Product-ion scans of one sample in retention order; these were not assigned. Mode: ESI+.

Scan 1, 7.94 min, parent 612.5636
597.480[16.0]
596.485[40.2]
595.478[100.0]
551.454[11.1]
422.360[8.5]
371.224[9.7]
337.102[7.7]
319.188[9.0]
313.313[15.5]
295.189[10.9]
265.162[11.9]
177.113[8.2]
155.182[9.2]
133.087[21.5]

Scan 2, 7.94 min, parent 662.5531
659.538[78.7]
658.528[88.5]
366.132[41.0]
361.299[54.1]
353.260[36.1]
346.225[42.6]
309.206[39.3]
289.239[63.9]
267.175[50.8]
202.167[41.0]
163.077[36.1]
145.122[100.0]
117.090[39.3]
98.979[42.6]

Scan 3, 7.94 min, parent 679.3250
677.457[4.6]
446.818[2.1]
367.144[3.7]
366.139[17.7]
365.135[100.0]
338.107[8.1]
337.105[62.7]
318.655[2.4]
161.128[2.1]
109.100[2.0]

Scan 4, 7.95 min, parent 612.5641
597.483[8.3]
596.482[33.7]
595.477[100.0]
371.228[17.1]
357.335[14.1]
353.213[4.1]
327.202[3.6]
313.309[10.8]
309.192[3.8]
265.165[5.9]
221.139[7.1]
177.111[17.1]
161.113[3.2]
133.086[17.9]

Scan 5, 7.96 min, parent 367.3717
365.136[100.0]
213.166[2.5]
133.106[2.5]
105.070[3.0]

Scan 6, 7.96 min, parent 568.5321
553.460[10.0]
552.455[32.3]
551.452[100.0]
507.427[5.9]
358.333[8.4]
357.333[14.6]
327.201[16.7]
313.312[5.0]
283.173[5.8]
225.261[4.9]
222.142[5.4]
221.134[8.1]
177.111[10.4]
133.086[20.2]

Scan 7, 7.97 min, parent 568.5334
553.457[7.7]
552.454[30.9]
551.451[100.0]
463.396[2.2]
357.336[8.1]
328.207[2.3]
327.202[27.4]
313.309[14.2]
309.189[2.8]
283.176[2.8]
225.257[5.4]
221.138[6.2]
177.112[14.6]
133.086[17.4]

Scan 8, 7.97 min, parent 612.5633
597.495[10.7]
596.479[36.0]
595.477[100.0]
372.239[8.2]
371.228[22.2]
357.333[18.7]
337.103[10.2]
313.311[14.6]
295.193[8.8]
283.180[8.8]
273.178[7.7]
265.159[9.1]
239.231[8.0]
177.112[9.9]

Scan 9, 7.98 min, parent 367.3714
365.135[100.0]
243.099[3.1]
159.113[2.6]
119.083[2.2]

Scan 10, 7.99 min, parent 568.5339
553.455[9.4]
552.456[29.1]
551.451[100.0]
357.337[11.2]
328.203[3.4]
327.200[17.9]
314.314[4.3]
313.311[12.6]
309.189[4.0]
283.174[4.6]
221.139[7.2]
177.112[10.7]
133.086[14.8]
117.092[4.3]

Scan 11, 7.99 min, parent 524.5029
509.430[3.9]
508.428[34.2]
507.426[100.0]
357.336[7.8]
314.313[5.7]
313.309[9.0]
284.180[3.9]
283.174[20.8]
269.285[4.0]
239.147[3.6]
221.137[6.7]
177.112[8.9]
134.095[3.5]
133.085[6.1]

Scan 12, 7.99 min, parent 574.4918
555.465[37.8]
554.461[25.6]
553.344[25.6]
536.990[25.6]
428.258[25.6]
365.140[52.4]
349.198[28.1]
337.109[100.0]
327.291[26.8]
270.836[26.8]
261.108[45.1]
173.084[25.6]
116.080[29.3]
107.090[32.9]

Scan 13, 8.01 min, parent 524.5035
509.431[7.1]
508.428[30.6]
507.425[100.0]
358.339[2.2]
357.336[4.8]
314.314[4.0]
313.309[11.2]
284.179[2.5]
283.176[18.7]
221.141[4.9]
195.125[2.9]
178.116[2.3]
177.113[14.3]
133.086[20.0]

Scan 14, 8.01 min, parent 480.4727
465.402[6.4]
464.402[33.9]
463.398[100.0]
419.371[4.1]
357.329[2.8]
314.311[3.1]
313.309[9.9]
240.153[4.8]
239.148[29.7]
225.254[3.0]
221.138[2.8]
195.123[5.1]
177.113[7.2]
133.086[18.9]

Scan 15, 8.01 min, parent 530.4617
528.596[73.3]
513.480[66.6]
488.806[100.0]
317.329[76.6]
290.732[70.0]
272.278[66.6]
257.169[66.6]
248.144[76.6]
245.131[73.3]
231.157[66.6]
175.130[66.6]
125.099[63.3]
107.082[66.6]
95.086[66.6]

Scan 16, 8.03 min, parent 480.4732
465.406[6.1]
464.402[27.7]
463.399[100.0]
419.373[2.4]
357.336[2.9]
314.315[2.4]
313.311[6.4]
240.152[2.9]
239.149[25.2]
225.256[2.7]
195.123[2.5]
177.112[5.8]
133.085[13.9]

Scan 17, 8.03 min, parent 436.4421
421.379[3.4]
420.377[17.5]
419.372[100.0]
313.310[4.7]
269.280[3.0]
196.127[4.4]
195.123[24.7]
177.112[7.3]
151.096[3.0]
141.165[2.1]
134.090[2.6]
133.086[10.7]
127.147[2.7]
107.070[2.6]

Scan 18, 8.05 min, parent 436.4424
421.380[6.0]
420.376[23.3]
419.373[100.0]
313.310[3.8]
196.126[2.9]
195.123[37.7]
177.112[9.0]
134.092[2.3]
133.086[17.6]

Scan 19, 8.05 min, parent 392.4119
376.350[44.2]
375.346[100.0]
359.275[5.2]
313.307[9.8]
225.259[5.8]
211.210[5.4]
155.179[9.2]
153.099[7.9]
152.099[10.8]
151.096[84.6]
141.166[5.4]
133.086[33.1]
116.058[5.0]
114.139[5.6]

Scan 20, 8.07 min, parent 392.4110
389.396[6.6]
377.347[8.9]
376.353[35.4]
375.347[100.0]
375.295[6.6]
360.293[7.2]
241.197[6.9]
213.133[8.0]
195.128[10.8]
169.186[6.4]
151.098[92.2]
133.087[47.9]
127.147[11.4]
107.068[7.2]

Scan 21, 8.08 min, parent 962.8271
945.704[26.8]
784.553[11.4]
405.322[15.8]
383.370[10.5]
365.134[18.0]
347.277[19.3]
289.238[55.3]
232.201[14.0]
231.194[29.4]
185.117[11.4]
173.153[100.0]
117.090[15.8]
115.114[15.4]
101.094[11.8]

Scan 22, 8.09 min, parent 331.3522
329.193[3.4]
296.206[3.2]
281.118[3.6]
194.972[3.4]
191.067[3.6]
183.215[3.7]
151.062[8.2]
150.063[17.2]
149.059[100.0]
135.110[3.2]
111.113[3.7]
106.038[3.4]
105.034[17.9]
99.047[3.7]

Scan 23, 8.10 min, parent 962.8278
681.580[15.4]
625.332[15.4]
623.325[39.0]
365.140[21.4]
347.313[15.9]
347.280[22.0]
307.253[15.4]
289.235[19.8]
232.204[20.9]
231.190[63.2]
173.152[100.0]
117.089[43.4]
115.113[41.2]
109.106[14.8]

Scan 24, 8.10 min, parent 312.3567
310.320[14.7]
294.033[14.0]
281.144[16.9]
277.085[18.4]
275.202[14.0]
184.107[14.0]
149.061[100.0]
123.084[14.0]
105.035[61.0]

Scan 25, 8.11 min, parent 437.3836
421.365[66.0]
391.341[100.0]
251.142[55.3]
250.250[59.6]
215.152[57.5]
195.120[80.9]
189.127[76.6]
185.134[53.2]
177.107[53.2]
123.117[48.9]
123.077[51.1]
117.073[48.9]
109.102[51.1]
105.072[51.1]

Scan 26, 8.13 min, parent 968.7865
966.750[61.1]
965.750[93.1]
964.740[100.0]
963.721[45.8]
795.547[41.7]
623.360[40.3]
623.323[47.2]
617.437[33.3]
355.265[32.0]
309.271[34.7]
256.170[29.2]
225.077[30.6]
133.088[30.6]
107.969[34.7]

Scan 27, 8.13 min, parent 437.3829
419.311[59.5]
405.347[54.8]
398.710[54.8]
373.219[59.5]
358.273[59.5]
341.267[57.2]
189.161[90.5]
189.129[64.3]
185.093[54.8]
165.101[64.3]
159.114[100.0]
121.105[54.8]
119.087[59.5]
88.923[66.7]

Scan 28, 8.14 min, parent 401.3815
399.301[84.6]
383.330[63.4]
367.326[46.2]
365.322[78.8]
292.273[76.9]
291.268[100.0]
213.156[46.2]
163.120[53.8]
137.137[50.0]
132.088[78.8]
124.116[42.3]
119.089[48.1]
93.067[71.1]
91.055[42.3]

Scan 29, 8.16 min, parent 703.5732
700.535[3.6]
700.390[2.6]
555.278[2.6]
455.330[2.5]
366.140[10.6]
365.136[100.0]
361.182[2.5]
360.177[3.2]
343.163[4.0]
313.319[3.0]
175.091[2.6]
163.074[2.9]
133.086[5.1]
117.095[2.8]

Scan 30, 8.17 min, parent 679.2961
367.147[4.7]
366.139[20.2]
365.137[100.0]
339.114[4.8]
338.108[11.8]
337.105[38.2]
233.182[2.3]

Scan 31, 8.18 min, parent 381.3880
362.906[50.9]
261.256[70.2]
244.217[45.6]
213.160[47.4]
183.107[45.6]
159.121[63.2]
156.953[49.1]
151.149[49.1]
147.049[43.8]
145.101[100.0]
135.117[77.2]
133.104[45.6]
131.084[57.9]
108.091[45.6]

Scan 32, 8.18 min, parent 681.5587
673.489[2.3]
367.142[3.5]
366.139[37.7]
365.136[100.0]
339.110[4.4]
338.109[15.8]
337.105[55.7]
133.089[3.5]

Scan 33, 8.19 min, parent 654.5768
652.466[11.4]
651.466[15.7]
651.434[15.0]
651.037[9.9]
637.476[11.4]
338.107[54.2]
337.103[100.0]
312.302[11.7]
311.292[63.0]
284.260[8.4]
265.154[8.1]
239.154[9.5]
169.015[8.4]
101.099[8.4]

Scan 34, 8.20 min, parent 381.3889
315.308[44.7]
261.259[69.4]
255.210[41.2]
241.201[49.4]
201.161[48.2]
177.162[44.7]
159.117[89.4]
147.116[49.4]
137.134[38.8]
133.102[74.1]
131.089[49.4]
119.086[100.0]
111.124[42.4]
97.100[55.3]

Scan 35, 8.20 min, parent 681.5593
679.247[3.2]
678.463[2.0]
367.143[7.3]
366.140[31.0]
365.136[100.0]
339.110[3.0]
338.107[14.8]
337.105[42.3]

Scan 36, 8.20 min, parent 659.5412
657.430[92.3]
653.443[61.5]
651.467[97.4]
471.327[69.2]
458.398[66.6]
421.382[69.2]
351.254[69.2]
333.179[69.2]
313.269[100.0]
269.144[58.9]
259.099[58.9]
219.133[58.9]
216.920[58.9]
159.107[58.9]

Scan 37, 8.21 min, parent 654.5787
652.466[13.5]
637.500[11.1]
603.448[9.3]
579.437[7.5]
365.136[8.1]
339.124[9.0]
338.111[51.1]
337.104[100.0]
299.744[7.2]
293.703[6.9]
214.153[8.1]
207.064[7.5]
168.109[9.0]
117.094[7.5]

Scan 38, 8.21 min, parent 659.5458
657.436[68.4]
657.354[56.2]
650.973[61.4]
365.130[84.2]
313.273[70.2]
309.269[47.4]
247.237[45.6]
177.112[42.1]
166.097[43.9]
162.141[40.4]
133.085[100.0]
125.095[43.9]
124.079[42.1]
102.069[50.9]

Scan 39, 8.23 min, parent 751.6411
749.579[29.9]
749.479[100.0]
749.366[28.7]
642.431[28.7]
427.317[27.6]
365.136[40.2]
337.107[37.9]
239.176[35.6]
221.135[28.7]
176.134[26.4]
173.152[29.9]
131.073[29.9]
117.089[26.4]
115.115[27.6]

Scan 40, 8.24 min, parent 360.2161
164.079[12.5]
163.076[100.0]
106.039[2.5]
105.034[30.6]

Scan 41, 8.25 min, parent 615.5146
613.456[47.3]
612.944[35.1]
612.437[37.8]
612.211[35.1]
609.950[35.1]
607.437[87.8]
606.940[100.0]
457.315[32.4]
365.134[73.0]
337.100[55.4]
297.315[32.4]
293.239[32.4]
243.146[32.4]
177.112[32.4]

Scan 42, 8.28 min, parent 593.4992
591.439[28.0]
586.951[29.0]
585.933[67.0]
585.424[100.0]
584.929[37.0]
554.064[27.0]
515.392[75.0]
365.138[29.0]
341.344[31.0]
276.150[26.0]
164.150[30.0]
145.112[29.0]
133.084[30.0]
102.066[38.0]

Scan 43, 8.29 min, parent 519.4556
514.381[20.7]
513.870[28.8]
513.373[54.8]
511.898[62.3]
511.394[100.0]
510.893[94.4]
298.739[24.9]
270.220[18.2]
269.719[24.9]
241.201[17.3]
233.173[26.8]
231.194[39.7]
173.154[73.7]
117.091[30.5]

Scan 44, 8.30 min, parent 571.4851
565.387[61.5]
563.921[36.3]
563.414[78.0]
562.912[100.0]
341.330[28.6]
337.098[46.1]
313.315[27.5]
287.986[30.8]
244.142[26.4]
211.242[27.5]
135.119[27.5]
133.085[61.5]
124.086[27.5]
105.074[26.4]

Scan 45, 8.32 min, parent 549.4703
543.874[40.5]
541.909[76.6]
541.408[100.0]
540.906[84.7]
513.377[25.2]
511.404[26.1]
497.806[25.2]
415.274[29.7]
414.762[35.1]
333.191[28.8]
246.143[26.1]
245.136[47.8]
133.086[56.8]
102.067[41.4]

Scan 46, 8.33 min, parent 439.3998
376.283[82.8]
337.092[89.7]
301.098[93.1]
271.272[82.8]
205.208[82.8]
201.165[100.0]
199.145[82.8]
195.128[86.2]
175.144[79.3]
149.139[86.2]
139.074[86.2]
130.128[79.3]
107.086[79.3]
95.084[82.8]

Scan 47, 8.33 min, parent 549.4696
544.380[36.0]
543.365[30.2]
541.404[100.0]
540.898[66.2]
512.401[30.2]
511.404[43.0]
341.305[38.4]
333.183[41.8]
292.885[27.9]
246.135[27.9]
245.133[36.0]
227.130[32.5]
133.083[40.7]
124.076[34.9]

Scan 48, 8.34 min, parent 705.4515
703.504[2.7]
586.443[2.4]
585.434[3.8]
504.330[2.3]
367.144[6.3]
366.137[24.6]
365.136[100.0]
358.661[2.4]
243.097[2.6]
233.172[2.8]
225.110[2.3]
163.076[4.1]
115.115[2.4]
105.036[2.8]

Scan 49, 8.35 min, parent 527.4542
525.359[25.5]
524.858[59.8]
524.357[46.6]
521.877[22.7]
521.361[33.5]
519.889[34.2]
519.388[53.8]
518.886[100.0]
511.393[20.7]
392.748[16.3]
341.344[12.4]
283.151[11.9]
177.117[26.3]
133.084[22.7]

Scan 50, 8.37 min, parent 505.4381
503.365[24.0]
499.851[54.4]
499.345[33.6]
497.883[35.2]
497.379[90.4]
496.872[100.0]
420.395[20.8]
370.738[32.0]
204.164[20.8]
144.077[24.0]
133.083[33.6]
131.066[20.0]
125.133[23.2]
124.079[22.4]

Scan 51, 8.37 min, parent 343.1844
341.395[4.8]
327.197[4.8]
286.190[4.8]
233.928[4.3]
211.100[5.0]
167.030[5.0]
165.076[4.5]
164.080[13.1]
163.115[4.5]
163.075[100.0]
113.060[5.2]
107.088[4.8]
105.035[36.1]
104.970[6.3]

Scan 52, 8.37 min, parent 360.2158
164.079[14.1]
163.075[100.0]
106.036[4.8]
105.033[27.8]

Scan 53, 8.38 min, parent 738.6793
735.499[5.8]
722.589[9.4]
721.577[20.1]
434.350[6.9]
433.353[11.6]
362.298[5.6]
361.290[7.9]
337.103[11.4]
290.246[5.9]
289.235[22.9]
218.184[7.4]
217.181[35.8]
146.127[19.1]
145.122[100.0]

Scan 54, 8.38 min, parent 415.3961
413.348[90.9]
413.284[100.0]
400.359[63.6]
397.341[60.6]
370.294[75.8]
363.368[69.7]
246.940[75.8]
191.058[63.6]
175.146[81.8]
175.109[63.6]
149.139[78.8]
128.061[63.6]
119.080[66.7]
92.061[60.6]

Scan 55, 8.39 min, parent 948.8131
932.699[68.7]
931.698[78.1]
619.395[68.7]
498.352[87.5]
408.218[71.8]
365.135[100.0]
350.660[62.5]
337.111[62.5]
323.218[84.3]
283.182[65.6]
269.715[75.0]
177.107[75.0]
175.129[78.1]
131.073[62.5]

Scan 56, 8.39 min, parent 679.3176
676.498[2.7]
368.145[2.3]
367.140[2.3]
366.141[29.2]
365.135[100.0]
338.108[9.5]
337.104[46.3]

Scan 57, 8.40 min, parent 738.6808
723.576[8.5]
721.572[16.4]
577.463[8.8]
431.163[7.3]
391.293[8.2]
365.135[11.1]
337.105[12.3]
289.238[27.6]
217.180[19.9]
214.790[8.5]
175.136[7.3]
173.155[7.0]
145.122[100.0]
115.109[7.0]

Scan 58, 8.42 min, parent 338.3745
322.320[29.6]
321.315[100.0]
304.305[22.5]
303.305[37.3]
254.246[24.4]
240.223[18.0]
212.203[13.5]
198.187[20.9]
193.194[12.9]
184.168[15.1]
149.130[24.4]
128.105[15.8]
123.117[15.1]
111.116[38.0]

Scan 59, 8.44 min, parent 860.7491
858.569[42.0]
854.248[42.0]
843.638[100.0]
825.584[52.0]
817.554[48.0]
521.771[44.0]
519.383[48.0]
511.338[48.0]
477.363[42.0]
405.071[48.0]
271.151[48.0]
222.148[44.0]
119.087[46.0]
104.079[46.0]

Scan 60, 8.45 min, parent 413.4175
411.363[22.6]
396.369[48.9]
395.368[100.0]
261.251[19.1]
241.194[16.2]
213.166[17.0]
188.151[17.0]
185.134[31.9]
163.111[16.2]
159.121[19.1]
143.082[20.9]
119.086[21.7]
107.087[16.2]
105.071[19.1]

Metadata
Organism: Homo sapiens
MS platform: maXis
Study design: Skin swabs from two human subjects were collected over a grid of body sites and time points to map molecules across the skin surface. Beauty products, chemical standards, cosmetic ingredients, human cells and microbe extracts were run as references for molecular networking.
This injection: material: skin swab
Project: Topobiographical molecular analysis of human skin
